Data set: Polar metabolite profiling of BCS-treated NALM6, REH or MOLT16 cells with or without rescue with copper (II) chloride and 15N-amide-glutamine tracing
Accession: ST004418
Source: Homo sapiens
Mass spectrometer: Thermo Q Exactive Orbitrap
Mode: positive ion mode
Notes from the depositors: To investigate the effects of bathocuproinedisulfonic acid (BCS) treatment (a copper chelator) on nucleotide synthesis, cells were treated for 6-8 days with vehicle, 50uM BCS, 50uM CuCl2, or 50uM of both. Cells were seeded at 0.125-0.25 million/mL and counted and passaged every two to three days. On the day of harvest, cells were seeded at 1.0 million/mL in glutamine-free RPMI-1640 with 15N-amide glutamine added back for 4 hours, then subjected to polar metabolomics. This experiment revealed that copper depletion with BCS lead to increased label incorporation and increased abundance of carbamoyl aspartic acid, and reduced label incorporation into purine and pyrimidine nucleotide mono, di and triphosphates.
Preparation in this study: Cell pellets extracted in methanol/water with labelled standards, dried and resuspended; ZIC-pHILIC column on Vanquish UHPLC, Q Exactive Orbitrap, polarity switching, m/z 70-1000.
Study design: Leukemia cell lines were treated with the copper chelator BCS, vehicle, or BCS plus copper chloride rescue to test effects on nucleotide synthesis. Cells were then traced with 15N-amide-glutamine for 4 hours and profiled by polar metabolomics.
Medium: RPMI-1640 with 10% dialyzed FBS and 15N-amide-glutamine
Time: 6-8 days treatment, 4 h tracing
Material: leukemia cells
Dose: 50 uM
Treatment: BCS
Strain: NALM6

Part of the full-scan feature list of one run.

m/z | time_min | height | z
204.086 | 8.29 | 9.4e5 | -
123.055 | 8.29 | 8.9e5 | -
178.071 | 8.31 | 8.0e6 | 1
269.039 | 8.31 | 9.0e5 | -
260.075 | 8.31 | 9.0e5 | 1
390.113 | 8.31 | 8.9e5 | 1
247.057 | 8.34 | 4.3e6 | 1
319.004 | 8.34 | 2.7e6 | 1
438.099 | 8.34 | 1.0e6 | 1
323.011 | 8.36 | 6.0e6 | 1
180.087 | 8.36 | 1.0e6 | -
192.050 | 8.39 | 9.6e7 | 1
217.082 | 8.39 | 5.5e6 | 1
236.076 | 8.39 | 1.5e6 | 1
250.091 | 8.41 | 2.7e6 | -
666.130 | 8.41 | 1.0e6 | 1
226.180 | 8.48 | 1.2e6 | 1
202.035 | 8.51 | 1.7e7 | 1
118.086 | 8.51 | 1.4e6 | -
74.096 | 8.51 | 1.2e6 | -
173.056 | 8.51 | 1.2e6 | -
104.071 | 8.51 | 1.2e6 | -
257.076 | 8.53 | 4.8e6 | 1
156.029 | 8.53 | 1.3e6 | -
171.113 | 8.53 | 1.2e6 | 1
130.050 | 8.53 | 1.1e6 | -
150.076 | 8.53 | 8.8e5 | -
219.097 | 8.56 | 6.5e6 | 1
230.027 | 8.56 | 5.5e6 | 1
148.061 | 8.56 | 2.7e6 | -
304.065 | 8.56 | 1.6e6 | 1
214.032 | 8.56 | 1.5e6 | 1
166.071 | 8.56 | 1.4e6 | -
319.075 | 8.56 | 1.3e6 | 1
201.087 | 8.56 | 9.9e5 | -
164.056 | 8.56 | 9.7e5 | -
165.087 | 8.58 | 6.8e6 | 1
263.086 | 8.58 | 1.8e6 | 1
238.092 | 8.58 | 1.6e6 | 1
322.075 | 8.58 | 1.2e6 | 1
276.070 | 8.58 | 1.0e6 | -
232.042 | 8.61 | 3.9e6 | 1
294.081 | 8.61 | 1.7e6 | 1
162.076 | 8.61 | 1.2e6 | -
194.066 | 8.63 | 2.2e6 | 1
293.097 | 8.63 | 2.0e6 | -
212.095 | 8.65 | 1.2e7 | 1
208.045 | 8.65 | 4.0e6 | 1
190.035 | 8.65 | 3.6e6 | 1
133.080 | 8.65 | 2.7e6 | -
147.029 | 8.65 | 2.1e6 | -
209.077 | 8.65 | 1.7e6 | -
191.067 | 8.65 | 1.6e6 | -
86.060 | 8.65 | 1.6e6 | -
210.061 | 8.65 | 1.4e6 | -
225.071 | 8.65 | 1.2e6 | -
146.045 | 8.65 | 1.1e6 | -
206.066 | 8.65 | 1.1e6 | -
266.086 | 8.65 | 8.6e5 | -
120.066 | 8.68 | 3.8e7 | 1
713.063 | 8.68 | 8.6e6 | 1
174.040 | 8.68 | 8.2e6 | 1
102.055 | 8.68 | 7.9e6 | 1
711.065 | 8.68 | 6.8e6 | 1
709.068 | 8.68 | 3.9e6 | 1
717.057 | 8.68 | 3.8e6 | 1
338.049 | 8.68 | 3.3e6 | -
74.060 | 8.68 | 2.7e6 | -
340.045 | 8.68 | 2.6e6 | -
344.107 | 8.68 | 2.2e6 | 1
446.052 | 8.68 | 1.8e6 | -
444.055 | 8.68 | 1.6e6 | -
336.052 | 8.68 | 1.5e6 | -
499.056 | 8.68 | 1.2e6 | -
448.049 | 8.68 | 1.1e6 | -
132.061 | 8.68 | 9.8e5 | -
342.042 | 8.68 | 9.8e5 | -
275.075 | 8.68 | 9.4e5 | -
332.094 | 8.68 | 9.3e5 | -
122.096 | 8.68 | 9.3e5 | -
274.091 | 8.68 | 9.1e5 | -
391.052 | 8.68 | 9.0e5 | -
106.086 | 8.68 | 8.9e5 | -
177.043 | 8.68 | 8.9e5 | -
707.071 | 8.68 | 8.8e5 | -
184.024 | 8.68 | 8.7e5 | -
203.067 | 8.70 | 3.8e7 | 1
125.076 | 8.70 | 1.4e7 | -
412.116 | 8.70 | 4.5e6 | 1
86.060 | 8.70 | 3.3e6 | 1
107.065 | 8.70 | 1.8e6 | -
78.067 | 8.70 | 1.5e6 | -
90.055 | 8.70 | 1.3e6 | -
114.055 | 8.70 | 1.1e6 | -
310.112 | 8.70 | 9.8e5 | -
132.066 | 8.73 | 1.5e8 | 1
233.076 | 8.73 | 1.1e7 | 1
215.066 | 8.73 | 3.1e6 | 1
362.082 | 8.73 | 1.1e6 | -
355.066 | 8.73 | 1.1e6 | -
411.119 | 8.73 | 1.0e6 | -
104.107 | 8.73 | 9.1e5 | -
225.048 | 8.75 | 2.3e6 | -
133.080 | 8.78 | 1.0e7 | 1
258.095 | 8.78 | 2.0e6 | -
258.098 | 8.78 | 1.9e6 | -
132.076 | 8.80 | 2.2e8 | 1
441.161 | 8.80 | 1.9e7 | 1
90.055 | 8.80 | 2.6e6 | -
133.074 | 8.80 | 2.5e6 | 1
258.109 | 8.82 | 2.9e8 | 1
280.091 | 8.82 | 2.9e6 | -
259.107 | 8.82 | 8.9e5 | -
184.073 | 8.85 | 2.0e6 | -
125.000 | 8.85 | 1.7e6 | -
666.130 | 8.87 | 1.5e6 | 1
130.063 | 8.90 | 1.3e6 | -
293.085 | 8.90 | 8.9e5 | 1
90.055 | 8.92 | 4.0e6 | -
94.062 | 8.95 | 2.4e6 | -
323.093 | 8.97 | 9.7e5 | -
329.144 | 9.00 | 2.2e6 | 1
232.042 | 9.00 | 1.2e6 | -
170.058 | 9.02 | 9.2e6 | 1
345.055 | 9.02 | 1.8e6 | 1
348.069 | 9.04 | 3.0e6 | 1
104.107 | 9.07 | 9.4e6 | 1
147.077 | 9.07 | 3.3e6 | -
146.093 | 9.09 | 2.1e6 | 1
131.047 | 9.12 | 5.1e7 | 1
84.044 | 9.12 | 1.1e7 | -
664.114 | 9.12 | 9.1e6 | 1
130.045 | 9.12 | 1.3e6 | -
149.077 | 9.17 | 1.8e7 | -
126.022 | 9.21 | 3.8e7 | 1
147.077 | 9.21 | 1.3e7 | 1
171.076 | 9.21 | 9.9e6 | 1
102.068 | 9.21 | 6.9e6 | 1
251.036 | 9.21 | 1.7e6 | -
110.027 | 9.21 | 1.4e6 | -
148.073 | 9.24 | 4.5e8 | 1
130.050 | 9.24 | 4.0e8 | 1
131.047 | 9.24 | 9.7e7 | -
84.044 | 9.24 | 2.2e7 | 1
131.053 | 9.24 | 2.1e7 | 1
219.061 | 9.24 | 1.3e6 | -
201.051 | 9.24 | 1.1e6 | -
102.068 | 9.29 | 6.2e6 | -
130.054 | 9.29 | 2.0e6 | -
130.043 | 9.29 | 1.2e6 | -
148.078 | 9.31 | 2.2e6 | -
116.034 | 9.31 | 1.3e6 | -
375.039 | 9.31 | 9.0e5 | -
249.107 | 9.34 | 1.8e6 | -
148.069 | 9.34 | 1.6e6 | -
209.077 | 9.34 | 1.1e6 | -
268.102 | 9.34 | 8.6e5 | 1
233.076 | 9.36 | 6.1e6 | 1
194.066 | 9.36 | 2.0e6 | -
133.061 | 9.41 | 8.4e7 | 1
177.039 | 9.41 | 1.0e7 | 1
116.034 | 9.41 | 3.0e6 | 1
141.018 | 9.41 | 2.4e6 | -
493.110 | 9.41 | 1.7e6 | 1
365.103 | 9.41 | 1.1e6 | -
666.130 | 9.41 | 1.0e6 | 1
88.039 | 9.41 | 9.3e5 | -
136.060 | 9.41 | 8.9e5 | -
74.024 | 9.41 | 8.8e5 | -
263.086 | 9.43 | 4.1e7 | 1
361.056 | 9.43 | 1.2e7 | 1
87.055 | 9.43 | 5.7e6 | 1
378.082 | 9.43 | 4.3e6 | 1
245.076 | 9.43 | 3.8e6 | 1
174.040 | 9.43 | 3.8e6 | 1
360.059 | 9.43 | 3.0e6 | -
293.097 | 9.43 | 2.0e6 | 1
166.071 | 9.43 | 1.5e6 | -
377.086 | 9.43 | 1.2e6 | -
90.055 | 9.43 | 1.1e6 | -
215.066 | 9.43 | 1.1e6 | -
322.075 | 9.43 | 1.1e6 | -
333.085 | 9.46 | 3.3e7 | 1
347.070 | 9.46 | 1.0e7 | 1
383.037 | 9.46 | 9.8e6 | 1
192.050 | 9.46 | 7.1e6 | 1
191.066 | 9.46 | 5.7e6 | 1
257.076 | 9.46 | 5.6e6 | 1
106.050 | 9.46 | 4.9e6 | 1
131.054 | 9.46 | 4.1e6 | -
329.060 | 9.46 | 3.7e6 | 1
336.089 | 9.46 | 3.6e6 | 1
382.041 | 9.46 | 2.7e6 | -
199.022 | 9.46 | 2.6e6 | 1
210.061 | 9.46 | 2.2e6 | 1
232.042 | 9.46 | 2.0e6 | 1
239.066 | 9.46 | 1.8e6 | 1
129.018 | 9.46 | 1.7e6 | -
399.011 | 9.46 | 1.1e6 | 1
95.013 | 9.46 | 1.1e6 | -
